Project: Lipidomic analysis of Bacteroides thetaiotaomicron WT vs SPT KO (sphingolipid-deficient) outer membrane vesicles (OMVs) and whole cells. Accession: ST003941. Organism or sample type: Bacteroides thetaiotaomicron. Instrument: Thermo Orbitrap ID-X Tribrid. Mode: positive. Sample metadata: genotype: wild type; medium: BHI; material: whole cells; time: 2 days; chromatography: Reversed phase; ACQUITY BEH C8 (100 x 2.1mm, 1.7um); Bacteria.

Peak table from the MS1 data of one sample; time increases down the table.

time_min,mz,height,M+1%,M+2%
5.17,600.325,1.5e5,29,-
5.17,594.308,1.3e5,36,-
5.19,508.384,9.6e4,40,-
5.23,329.194,5.6e5,-,-
5.23,349.166,3.9e5,16,-
5.23,281.179,3.1e5,17,-
5.23,313.205,2.4e5,15,-
5.23,363.182,2.2e5,24,-
5.23,493.140,1.9e5,-,-
5.23,425.153,1.8e5,17,-
5.23,411.137,1.7e5,19,-
5.23,341.200,1.6e5,22,-
5.23,479.124,1.6e5,19,-
5.23,299.189,1.5e5,12,-
5.23,521.112,1.0e5,21,-
5.23,607.356,9.5e4,42,-
5.23,523.403,9.4e4,30,-
5.23,613.373,8.7e4,36,-
5.23,507.156,8.7e4,41,-
5.23,675.343,8.6e4,31,-
5.23,529.111,8.0e4,32,-
5.23,499.157,7.6e4,-,-
5.23,689.359,7.4e4,39,-
5.24,417.154,1.9e5,32,-
5.24,431.169,1.8e5,18,-
5.24,817.454,1.2e5,45,-
5.24,545.386,8.2e4,25,-
5.25,760.579,1.0e5,46,-
5.25,597.099,1.0e5,25,-
5.25,485.141,9.4e4,29,-
5.25,535.128,8.8e4,32,-
5.25,675.261,2.3e5,31,-
5.25,989.565,1.5e5,61,-
5.26,313.274,2.6e5,21,-
5.26,716.552,2.0e5,38,11
5.26,331.284,1.4e5,27,-
5.26,376.319,9.8e4,-,-
5.26,354.337,8.4e4,24,-
5.27,672.526,2.9e5,37,12
5.27,628.500,4.2e5,34,9
